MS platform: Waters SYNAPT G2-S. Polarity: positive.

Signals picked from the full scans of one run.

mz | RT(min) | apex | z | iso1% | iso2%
267.121 | 4.49 | 3.4e2 | - | - | -
434.124 | 4.49 | 3.3e2 | - | - | -
390.121 | 4.51 | 2.4e3 | - | - | -
395.077 | 4.51 | 1.3e3 | 1 | 18 | -
197.063 | 4.51 | 1.0e3 | - | - | -
396.111 | 4.51 | 9.2e2 | - | - | -
299.129 | 4.51 | 8.7e2 | 1 | 20 | -
236.112 | 4.51 | 6.4e2 | - | - | -
304.116 | 4.51 | 6.3e2 | - | - | -
121.065 | 4.51 | 4.9e2 | - | - | -
433.127 | 4.51 | 4.6e2 | - | - | -
123.044 | 4.51 | 3.9e2 | - | - | -
257.081 | 4.52 | 4.7e3 | 1 | 13 | -
163.040 | 4.52 | 3.4e2 | - | - | -
351.017 | 4.54 | 6.7e2 | 1 | 22 | -
125.987 | 4.54 | 4.2e2 | - | - | -
195.101 | 4.54 | 3.8e2 | - | - | -
407.162 | 4.54 | 3.1e2 | - | - | -
353.065 | 4.56 | 1.4e3 | - | - | -
345.188 | 4.56 | 5.5e2 | - | - | -
235.132 | 4.56 | 5.1e2 | - | - | -
269.137 | 4.56 | 4.0e2 | - | - | -
363.136 | 4.56 | 3.8e2 | - | - | -
232.989 | 4.56 | 3.7e2 | - | - | -
293.135 | 4.56 | 3.7e2 | - | - | -
529.097 | 4.56 | 3.5e2 | - | - | -
232.181 | 4.58 | 1.1e3 | - | - | -
237.149 | 4.58 | 5.0e2 | - | - | -
226.144 | 4.60 | 1.8e3 | - | - | -
406.186 | 4.60 | 1.7e3 | 1 | 21 | -
266.136 | 4.60 | 1.3e3 | - | - | -
409.021 | 4.60 | 4.2e2 | - | - | -
234.986 | 4.60 | 3.6e2 | - | - | -
209.117 | 4.62 | 4.6e2 | - | - | -
150.091 | 4.64 | 1.3e3 | - | - | -
168.102 | 4.64 | 4.3e2 | - | - | -
275.091 | 4.66 | 4.9e2 | - | - | -
285.076 | 4.67 | 1.0e3 | 1 | 13 | -
360.147 | 4.69 | 6.7e2 | - | - | -
165.127 | 4.69 | 4.8e2 | - | - | -
